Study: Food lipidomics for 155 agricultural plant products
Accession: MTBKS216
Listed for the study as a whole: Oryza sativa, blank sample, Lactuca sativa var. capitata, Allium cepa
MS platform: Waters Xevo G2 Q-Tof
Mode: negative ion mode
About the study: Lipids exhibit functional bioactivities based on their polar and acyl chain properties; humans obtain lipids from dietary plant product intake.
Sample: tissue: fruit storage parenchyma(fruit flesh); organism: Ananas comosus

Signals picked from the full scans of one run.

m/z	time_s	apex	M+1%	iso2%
699.495	583	3.5e2	-	-
133.036	583	2.2e2	-	-
324.715	584	5.0e2	-	-
142.884	584	3.7e2	-	-
221.841	584	2.6e2	-	-
146.963	584	4.6e2	-	-
182.834	584	1.9e2	-	-
671.459	585	5.5e2	-	-
672.465	586	2.9e2	-	-
318.717	586	2.9e2	-	-
697.477	586	3.6e2	-	-
123.055	587	2.5e2	-	-
700.495	587	2.2e2	-	-
162.896	587	2.3e2	-	-
671.459	587	5.4e2	-	-
144.881	587	5.3e2	-	-
187.935	587	2.9e2	-	-
219.843	588	5.7e2	-	-
300.206	588	3.3e2	-	-
697.490	588	3.6e2	-	-
139.003	588	2.6e2	-	-
219.852	588	3.6e2	-	-
695.470	588	3.4e2	-	-
485.281	588	2.7e2	-	-
195.811	589	3.6e2	-	-
134.034	589	3.5e2	-	-
219.846	589	3.7e2	-	-
130.042	589	2.8e2	-	-
223.839	589	1.9e2	-	-
699.502	590	3.4e2	-	-
671.469	590	4.5e2	-	-
162.894	590	2.2e2	-	-
162.836	591	2.2e2	-	-
485.286	591	2.3e2	-	-
107.025	591	2.2e2	-	-
148.053	591	3.1e2	-	-
197.803	591	5.7e2	-	-
319.226	591	2.5e2	-	-
106.038	591	2.0e2	-	-
119.944	591	1.9e2	-	-
255.825	592	2.8e2	-	-
159.892	592	2.0e2	-	-
159.977	592	3.6e2	-	-
127.050	592	2.0e2	-	-
146.965	592	5.4e2	-	-
101.931	592	3.2e2	-	-
182.839	592	2.1e2	-	-
144.880	593	6.3e2	-	-
322.714	593	5.6e2	-	-
136.050	593	2.2e2	-	-
139.004	593	2.2e2	-	-
159.970	593	2.8e2	-	-
344.188	593	2.2e2	-	-
144.883	594	2.8e2	-	-
673.478	594	4.6e2	64	-
320.715	594	3.9e2	-	-
697.480	594	3.5e2	-	-
107.024	594	2.4e2	-	-
300.199	594	2.2e2	-	-
669.445	594	4.3e2	-	-
199.802	594	3.6e2	-	-
701.487	594	3.6e2	-	-
243.952	594	2.4e2	-	-
182.834	594	2.0e2	-	-
699.499	595	5.6e2	-	-
320.711	595	4.1e2	-	-
150.062	595	2.2e2	-	-
146.878	596	2.7e2	-	-
320.717	596	5.4e2	-	-
187.940	596	2.0e2	-	-
672.464	596	3.8e2	-	-
146.961	596	3.7e2	-	-
319.228	596	3.4e2	-	-
430.627	596	2.7e2	-	-
300.209	597	2.8e2	-	-
693.463	597	2.1e2	-	-
121.040	597	3.2e2	-	-
162.893	597	2.2e2	-	-
124.053	597	2.2e2	-	-
221.841	598	5.0e2	-	-
159.974	598	2.8e2	-	-
148.050	598	2.5e2	-	-
669.448	598	6.6e2	-	-
699.509	598	3.1e2	-	-
758.442	598	2.2e2	-	-
673.474	598	5.6e2	-	-
693.452	598	2.2e2	-	-
146.965	599	4.4e2	-	-
101.934	599	3.2e2	-	-
107.023	600	2.2e2	-	-
159.978	601	3.5e2	-	-
699.495	601	3.3e2	-	-
695.449	601	2.9e2	-	-
110.034	601	2.2e2	-	-
199.803	601	1.9e2	-	-
139.013	601	4.1e2	-	-
137.032	601	1.9e2	-	-
195.809	602	6.9e2	-	-
221.840	602	3.9e2	-	-
115.001	602	3.5e2	-	-
197.806	603	6.1e2	-	-
199.811	603	3.7e2	-	-
693.429	603	3.0e2	-	-
671.461	603	4.6e2	-	-
219.847	603	4.0e2	-	-
148.044	604	3.6e2	-	-
146.962	604	6.1e2	-	-
134.036	605	2.6e2	-	-
673.479	605	4.4e2	-	-
695.478	605	3.0e2	-	-
318.718	606	3.3e2	-	-
219.845	606	2.9e2	-	-
121.033	606	2.7e2	-	-
288.753	606	1.9e2	-	-
673.485	606	6.0e2	45	-
320.716	606	5.8e2	-	-
124.053	606	2.0e2	-	-
146.973	607	2.3e2	-	-
162.894	607	2.3e2	-	-
159.975	607	3.8e2	-	-
324.712	607	3.0e2	-	-
182.837	608	1.9e2	-	-
195.813	608	7.0e2	-	-
219.840	608	4.3e2	-	-
322.716	609	5.3e2	-	-
231.929	609	2.8e2	-	-
134.036	609	2.3e2	-	-
136.051	609	2.0e2	-	-
187.944	610	2.7e2	-	-
485.280	610	2.3e2	-	-
133.014	610	6.0e2	-	-
199.801	610	3.7e2	-	-
699.491	611	4.8e2	-	-
121.038	611	3.7e2	-	-
123.056	611	3.1e2	-	-
673.493	611	5.3e2	-	-
674.486	611	2.1e2	-	-
669.453	611	3.9e2	-	-
139.006	611	2.1e2	-	-
144.881	611	5.6e2	-	-
124.051	611	3.3e2	-	-
159.970	611	2.8e2	-	-
160.890	611	2.5e2	-	-
243.950	611	2.4e2	-	-
101.934	611	2.2e2	-	-
318.720	612	5.6e2	-	-
322.710	612	3.2e2	-	-
673.484	612	3.1e2	-	-
134.893	612	2.5e2	-	-
182.839	612	2.3e2	-	-
195.806	612	4.0e2	-	-
319.232	612	2.6e2	-	-
123.057	612	2.0e2	-	-
697.474	613	2.3e2	-	-
324.724	613	3.9e2	-	-
106.039	613	2.7e2	-	-
695.459	613	2.6e2	-	-
141.031	613	2.0e2	-	-
195.813	614	4.0e2	-	-
221.843	614	3.1e2	-	-
492.108	614	3.0e2	-	-
300.199	614	4.9e2	-	-
318.716	614	2.8e2	-	-
127.051	615	3.7e2	-	-
115.002	615	4.1e2	-	-
322.718	615	5.5e2	-	-
187.942	615	2.6e2	-	-
324.712	615	2.0e2	-	-
161.887	616	2.2e2	-	-
109.039	616	6.1e2	-	-
134.034	616	2.4e2	-	-
485.288	616	1.9e2	-	-
320.720	616	6.3e2	-	-
671.462	617	3.2e2	-	-
160.889	617	2.0e2	-	-
669.448	617	2.6e2	-	-
119.946	618	2.6e2	-	-
319.227	618	2.4e2	-	-
139.002	618	1.9e2	-	-
101.934	618	3.0e2	-	-
300.204	618	2.2e2	-	-
671.476	618	5.0e2	-	-
697.487	618	3.0e2	-	-
195.812	619	5.4e2	-	-
699.485	619	3.7e2	-	-
318.712	619	2.2e2	-	-
673.490	619	5.7e2	-	-
324.717	619	3.0e2	-	-
187.940	619	2.8e2	-	-
137.031	619	3.2e2	-	-
134.893	620	3.6e2	-	-
699.498	620	4.7e2	-	-
107.025	620	3.5e2	-	-
197.808	620	6.0e2	-	-
121.039	620	4.2e2	-	-
201.956	620	3.4e2	-	-
695.468	621	6.6e2	-	-
299.204	621	6.5e2	-	-
144.881	621	6.4e2	-	-
157.934	621	3.8e2	-	-
199.802	621	3.2e2	-	-
672.471	621	2.7e2	-	-
671.462	622	6.1e2	-	-
146.963	622	5.2e2	-	-
134.041	622	2.2e2	-	-
674.488	622	2.0e2	-	-
136.051	622	5.1e2	-	-
133.015	622	4.9e2	-	-
115.002	622	4.9e2	-	-
148.051	622	2.8e2	-	-
139.004	623	3.2e2	-	-
231.931	623	2.2e2	-	-
160.892	623	2.0e2	-	-
150.068	623	1.9e2	-	-
219.848	623	4.3e2	-	-
319.228	623	3.5e2	-	-
673.496	623	3.0e2	-	-
324.712	623	2.2e2	-	-
699.490	624	2.8e2	-	-
144.877	624	6.6e2	-	-
197.807	624	6.5e2	-	-
144.884	625	4.0e2	-	-
697.489	625	2.4e2	-	-
123.058	625	2.0e2	-	-
187.944	625	3.9e2	-	-
673.480	625	3.9e2	-	-
485.270	625	3.8e2	-	-
324.717	625	2.8e2	-	-
699.505	626	5.7e2	-	-
122.033	626	2.7e2	-	-
134.037	626	3.1e2	-	-
115.005	626	2.7e2	-	-
106.039	626	2.6e2	-	-
669.448	626	3.3e2	-	-
672.476	626	2.6e2	-	-
123.054	626	2.1e2	-	-
162.892	626	1.9e2	-	-
255.822	626	2.9e2	-	-
195.809	626	2.5e2	-	-
134.891	626	2.1e2	-	-
190.884	627	2.4e2	-	-
324.712	627	5.9e2	-	-
146.967	627	3.7e2	-	-
670.456	627	3.6e2	-	-
671.480	628	3.1e2	-	-
138.027	628	2.3e2	-	-
324.963	628	2.1e2	-	-
134.897	628	2.8e2	-	-
322.715	628	6.5e2	-	-
195.814	628	3.6e2	-	-
136.048	628	2.7e2	-	-
669.437	628	2.9e2	-	-
144.877	629	4.5e2	-	-
344.189	629	2.3e2	-	-
319.228	629	2.2e2	-	-
485.283	629	3.9e2	-	-
146.878	629	2.6e2	-	-
671.469	629	2.9e2	-	-
101.928	629	2.5e2	-	-
199.802	629	5.5e2	-	-
673.481	629	4.0e2	-	-
324.719	630	2.2e2	-	-
138.016	630	2.2e2	-	-
699.484	630	4.6e2	-	-
670.450	630	3.4e2	-	-
133.014	631	6.5e2	-	-
142.883	631	5.5e2	-	-
322.716	631	5.1e2	-	-
697.483	631	2.4e2	-	-
671.460	631	4.3e2	-	-
146.967	631	4.4e2	-	-
182.840	631	2.8e2	-	-
159.891	632	4.7e2	-	-
319.232	632	2.7e2	-	-
121.041	633	2.7e2	-	-
758.466	633	2.2e2	-	-
106.043	633	1.9e2	-	-
144.881	633	5.6e2	-	-
697.486	633	2.0e2	-	-
200.861	633	2.8e2	-	-
221.843	633	3.1e2	-	-
696.469	633	2.0e2	-	-
320.714	634	6.1e2	-	-
159.976	634	2.6e2	-	-
695.474	634	2.2e2	-	-
146.878	634	2.1e2	-	-
136.045	635	1.9e2	-	-
673.485	635	4.5e2	-	-
231.930	635	2.4e2	-	-
148.055	636	4.6e2	-	-
221.840	636	3.7e2	-	-
201.961	636	2.3e2	-	-
121.039	636	2.0e2	-	-
700.499	637	3.6e2	-	-
199.804	637	2.8e2	-	-
695.472	637	2.4e2	-	-
673.480	637	3.2e2	-	-
146.966	638	4.8e2	-	-
699.491	638	3.6e2	-	-
255.830	638	2.9e2	-	-
133.011	638	2.9e2	-	-
138.021	638	2.9e2	-	-
123.060	638	2.1e2	-	-
133.015	638	3.5e2	-	-
162.893	638	3.2e2	-	-
195.809	639	4.9e2	-	-
146.963	639	4.3e2	-	-
300.209	639	2.6e2	-	-
322.713	639	4.8e2	-	-
134.036	640	4.0e2	-	-
669.454	640	3.0e2	-	-
674.481	640	2.7e2	-	-
159.890	640	2.0e2	-	-
695.459	640	4.1e2	-	-
197.810	640	3.7e2	-	-
255.822	641	2.9e2	-	-
672.474	641	2.4e2	-	-
319.231	641	2.7e2	-	-
324.716	641	2.4e2	-	-
231.936	642	5.5e2	-	-
195.808	642	5.4e2	-	-
221.841	642	3.2e2	-	-
119.948	642	3.1e2	-	-
121.038	642	2.5e2	-	-
699.512	642	2.2e2	-	-
671.465	642	3.5e2	-	-
115.918	642	2.5e2	-	-
133.016	642	5.3e2	-	-
199.805	642	2.7e2	-	-
101.935	643	3.8e2	-	-
257.818	643	2.7e2	-	-
669.438	643	2.9e2	-	-
286.755	643	2.0e2	-	-
320.714	643	7.0e2	-	-
136.050	643	2.6e2	-	-
122.034	643	2.3e2	-	-
139.005	643	2.0e2	-	-
219.844	644	4.6e2	-	-
137.034	644	3.5e2	-	-
673.479	644	4.8e2	-	-
142.883	644	4.0e2	-	-
148.053	644	2.6e2	-	-
106.040	645	3.2e2	-	-
324.713	645	2.4e2	-	-
181.936	645	1.9e2	-	-
695.462	645	4.8e2	-	-
197.809	646	5.6e2	-	-
101.931	646	2.2e2	-	-
200.864	646	2.2e2	-	-
240.870	646	1.9e2	-	-
142.879	646	5.1e2	-	-
133.016	646	3.6e2	-	-
139.005	646	2.0e2	-	-
219.847	646	4.3e2	-	-
116.024	647	2.1e2	-	-
697.475	647	3.1e2	-	-
288.750	648	2.3e2	-	-
697.500	648	1.9e2	-	-
670.441	648	1.9e2	-	-
187.940	648	3.4e2	-	-
180.861	648	2.6e2	-	-
133.013	649	5.1e2	-	-
700.497	649	5.0e2	-	-
322.712	649	5.0e2	-	-
299.206	649	6.3e2	-	-
119.943	649	1.9e2	-	-
673.478	649	3.5e2	-	-
672.471	649	3.0e2	-	-
300.209	649	2.5e2	-	-
161.888	650	3.9e2	-	-
150.064	650	2.5e2	-	-
187.943	650	3.5e2	-	-
159.895	650	2.6e2	-	-
146.965	650	6.6e2	-	-
318.716	650	2.6e2	-	-
144.884	650	4.2e2	-	-
699.500	650	3.5e2	-	-
669.447	651	4.6e2	-	-
219.844	651	3.7e2	-	-
150.068	651	1.9e2	-	-
101.932	651	4.1e2	-	-
485.286	651	3.9e2	-	-
221.838	651	3.3e2	-	-
697.475	651	2.4e2	-	-
322.712	652	5.2e2	-	-
195.808	652	4.5e2	-	-
106.040	652	2.6e2	-	-
199.807	652	2.0e2	-	-
695.454	653	3.0e2	-	-
123.057	653	2.2e2	-	-
144.881	653	5.6e2	-	-
159.893	653	2.8e2	-	-
201.959	653	5.6e2	-	-
134.038	653	2.4e2	-	-
322.716	654	5.5e2	-	-
221.841	654	1.9e2	-	-
142.883	654	4.3e2	-	-
102.928	654	2.1e2	-	-
758.452	654	3.1e2	-	-
318.724	654	2.1e2	-	-
